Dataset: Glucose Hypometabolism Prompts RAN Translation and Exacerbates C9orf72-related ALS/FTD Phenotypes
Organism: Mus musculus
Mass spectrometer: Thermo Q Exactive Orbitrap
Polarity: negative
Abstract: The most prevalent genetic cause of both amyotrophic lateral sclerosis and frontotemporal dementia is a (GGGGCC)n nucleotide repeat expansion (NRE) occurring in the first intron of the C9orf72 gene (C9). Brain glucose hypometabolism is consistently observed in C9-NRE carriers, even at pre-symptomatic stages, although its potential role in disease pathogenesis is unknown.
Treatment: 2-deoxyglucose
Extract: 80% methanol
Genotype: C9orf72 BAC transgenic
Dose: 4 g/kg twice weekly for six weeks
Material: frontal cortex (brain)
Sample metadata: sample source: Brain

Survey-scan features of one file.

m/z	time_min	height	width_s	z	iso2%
290.981	13.25	3.4e4	6	-	-
558.004	13.25	3.3e4	5	-	-
237.980	13.25	3.2e4	11	-	-
160.061	13.25	3.1e4	175	-	-
138.031	13.25	3.0e4	10	-	-
420.090	13.25	2.9e4	9	-	-
316.954	13.27	3.5e5	24	-	-
122.025	13.27	2.1e5	43	-	-
315.957	13.27	8.8e4	21	-	-
136.040	13.27	8.6e4	325	-	-
252.973	13.27	8.2e4	13	-	-
289.017	13.27	6.5e4	9	-	-
74.025	13.27	6.5e4	322	-	-
247.166	13.27	4.5e4	16	-	-
167.046	13.27	3.9e4	6	-	-
496.072	13.27	3.4e4	6	-	-
152.071	13.27	2.8e4	79	-	-
114.972	13.27	2.8e4	6	-	-
121.004	13.27	2.7e4	25	-	-
152.046	13.27	2.6e4	152	-	-
133.030	13.29	1.1e5	9	-	-
141.019	13.29	6.3e4	20	-	-
348.025	13.29	4.0e4	11	-	-
350.950	13.29	3.1e4	11	-	-
224.003	13.29	2.7e4	10	-	-
133.003	13.31	7.5e4	13	-	-
132.995	13.31	4.0e4	6	-	-
150.001	13.31	3.9e4	9	-	-
138.056	13.31	3.6e4	299	-	-
401.029	13.31	3.0e4	10	-	-
127.076	13.31	2.5e4	42	-	-
133.053	13.33	2.6e5	6	-	-
242.996	13.33	1.5e5	15	1	-
535.036	13.33	6.5e4	18	-	-
119.030	13.33	4.3e4	11	-	-
135.009	13.33	3.8e4	8	-	-
126.056	13.33	2.9e4	134	-	-
116.043	13.33	2.6e4	14	-	-
472.908	13.33	2.5e4	8	-	-
394.930	13.35	1.1e5	25	-	-
126.031	13.35	9.8e4	258	-	-
685.006	13.35	3.8e4	13	-	-
223.011	13.35	3.7e4	6	-	-
536.068	13.38	7.5e4	11	-	-
391.946	13.38	7.2e4	20	-	-
161.035	13.38	2.8e4	156	-	-
587.029	13.40	6.0e4	11	-	-
393.044	13.40	5.8e4	14	-	-
470.919	13.40	5.2e4	18	-	-
313.969	13.42	3.0e5	19	-	-
392.942	13.42	2.9e5	30	1	-
356.999	13.42	1.7e5	17	-	-
210.008	13.42	1.5e5	12	-	-
166.975	13.42	6.3e4	12	-	-
83.025	13.42	3.5e4	257	-	-
167.002	13.42	3.0e4	14	-	-
306.979	13.44	3.9e4	18	-	-
119.030	13.44	3.4e4	23	-	-
132.946	13.44	2.9e4	33	-	-
212.980	13.44	2.8e4	10	-	-
235.991	13.46	1.8e5	23	-	-
349.054	13.46	3.6e4	15	-	-
254.913	13.48	2.1e5	39	-	-
182.997	13.48	1.6e5	14	-	-
237.987	13.48	4.6e4	17	-	-
416.966	13.48	3.9e4	13	-	-
158.910	13.48	3.3e4	105	-	-
236.902	13.48	3.2e4	23	-	-
298.931	13.48	3.0e4	62	-	-
198.918	13.48	2.8e4	13	-	-
125.900	13.50	7.7e4	45	-	-
138.031	13.50	2.8e4	99	-	-
384.956	13.53	4.7e4	22	-	-
116.983	13.53	3.5e4	106	-	-
195.030	13.53	3.3e4	35	-	-
229.035	13.55	2.4e5	14	1	-
189.004	13.55	1.1e5	14	-	-
742.067	13.55	4.8e4	13	-	-
287.088	13.55	2.6e4	8	-	-
373.065	13.57	3.0e5	13	1	-
297.070	13.57	1.3e5	12	-	-
395.047	13.57	5.8e4	10	-	-
415.021	13.57	5.5e4	14	-	-
146.009	13.57	3.9e4	10	-	-
209.009	13.57	3.3e4	30	-	-
276.085	13.57	3.1e4	9	-	-
300.039	13.57	2.9e4	13	-	-
176.944	13.57	2.9e4	46	-	-
417.029	13.57	2.4e4	10	-	-
165.019	13.59	2.1e5	21	1	-
174.017	13.59	3.6e4	54	-	-
257.078	13.59	3.5e4	12	-	-
194.997	13.61	1.4e5	14	-	-
318.094	13.63	3.8e4	13	-	-
535.118	13.63	3.5e4	14	-	-
402.994	13.65	1.6e5	14	-	-
237.018	13.65	1.0e5	12	-	-
225.985	13.65	5.3e4	10	-	-
331.901	13.65	4.3e4	39	-	-
160.025	13.68	1.6e5	35	-	-
314.880	13.68	1.0e5	36	-	-
341.072	13.68	7.6e4	17	-	-
341.025	13.68	3.4e4	14	-	-
338.887	13.68	2.8e4	46	-	-
254.034	13.68	2.7e4	10	-	-
337.000	13.70	2.8e5	12	1	-
414.977	13.70	8.1e4	13	-	-
505.988	13.70	7.5e4	28	-	-
432.987	13.70	3.6e4	13	-	-
201.965	13.70	3.5e4	13	-	-
346.036	13.70	2.9e4	12	-	-
199.969	13.72	3.6e5	16	-	-
175.946	13.72	3.8e4	48	-	-
390.954	13.72	2.6e4	26	-	-
373.100	13.72	2.6e4	12	-	-
278.920	13.74	2.7e4	69	-	-
261.072	13.76	2.4e5	13	1	-
243.062	13.76	6.8e4	13	-	-
175.036	13.76	4.3e4	12	-	-
309.992	13.76	3.5e4	17	-	-
204.981	13.76	3.1e4	11	-	-
503.125	13.76	2.7e4	18	-	-
388.965	13.79	2.7e5	21	1	-
310.988	13.79	1.4e5	17	-	-
481.050	13.79	6.8e4	14	-	-
387.969	13.79	6.7e4	18	-	-
466.942	13.81	8.6e4	18	-	-
323.080	13.81	7.1e4	12	-	-
176.020	13.81	4.4e4	12	-	-
709.121	13.83	2.9e4	12	-	-
135.035	13.83	2.8e4	25	-	-
305.068	13.85	2.3e5	13	2	-
338.066	13.85	7.3e4	11	-	-
633.126	13.85	5.7e4	15	1	-
272.000	13.85	5.0e4	15	-	-
304.078	13.87	1.1e5	15	-	-
371.538	13.87	7.3e4	13	2	-
426.889	13.87	5.7e4	39	-	-
744.084	13.87	4.2e4	15	-	-
235.913	13.87	3.3e4	39	-	-
308.072	13.90	3.1e4	62	-	-
229.046	13.92	1.4e5	12	-	-
127.003	13.92	7.1e4	13	-	-
184.985	13.94	3.1e5	21	-	-
312.891	13.94	2.4e5	42	-	-
182.997	13.94	2.1e5	15	-	-
190.036	13.94	1.1e5	9	-	-
262.963	13.94	6.3e4	15	-	-
408.879	13.94	6.2e4	41	-	-
390.868	13.94	5.1e4	42	-	-
254.921	13.94	4.6e4	39	-	-
356.898	13.94	3.9e4	55	-	-
280.013	13.94	2.9e4	17	-	-
236.910	13.94	2.5e4	36	-	-
330.901	13.96	3.0e5	41	-	-
253.924	13.96	6.9e4	39	-	-
125.900	13.96	5.7e4	8	-	-
340.940	13.96	3.1e4	19	-	-
332.898	13.96	3.1e4	42	-	-
119.030	13.96	3.1e4	11	-	-
128.040	13.96	2.6e4	39	-	-
234.913	13.98	2.9e5	41	-	-
348.912	13.98	1.3e5	38	1	-
317.099	13.98	6.1e4	13	-	-
313.890	13.98	4.1e4	38	-	-
122.025	14.01	1.9e5	15	-	-
282.029	14.01	3.3e4	13	-	-
135.945	14.01	3.2e4	60	-	-
189.040	14.01	3.2e4	25	-	-
270.935	14.03	4.8e4	38	-	-
268.024	14.03	3.2e4	19	-	-
294.880	14.03	2.6e4	37	-	-
259.013	14.05	2.1e5	17	1	-
124.007	14.05	1.7e5	16	-	-
154.975	14.05	1.6e5	12	-	-
152.002	14.05	8.7e4	12	-	-
206.030	14.05	5.8e4	16	-	-
208.934	14.07	4.3e4	58	-	-
232.952	14.07	4.0e4	12	-	-
310.930	14.07	3.4e4	9	-	-
532.100	14.07	2.7e4	17	-	-
254.991	14.10	5.5e4	13	-	-
188.020	14.10	3.9e4	20	-	-
366.936	14.10	3.0e4	8	-	-
118.998	14.12	1.3e5	12	-	-
218.013	14.12	7.0e4	11	-	-
181.014	14.14	1.2e5	30	-	-
213.007	14.14	4.0e4	18	-	-
300.949	14.14	3.5e4	9	-	-
254.034	14.14	3.5e4	9	-	-
203.056	14.14	3.4e4	25	-	-
131.082	14.14	3.3e4	16	-	-
149.009	14.14	3.2e4	19	-	-
137.986	14.14	2.7e4	77	-	-
588.075	14.16	1.1e5	14	1	-
125.900	14.16	5.5e4	15	-	-
122.025	14.18	2.0e5	10	-	-
459.066	14.18	4.2e4	14	-	-
500.083	14.18	2.9e4	12	-	-
209.030	14.20	8.6e4	73	-	-
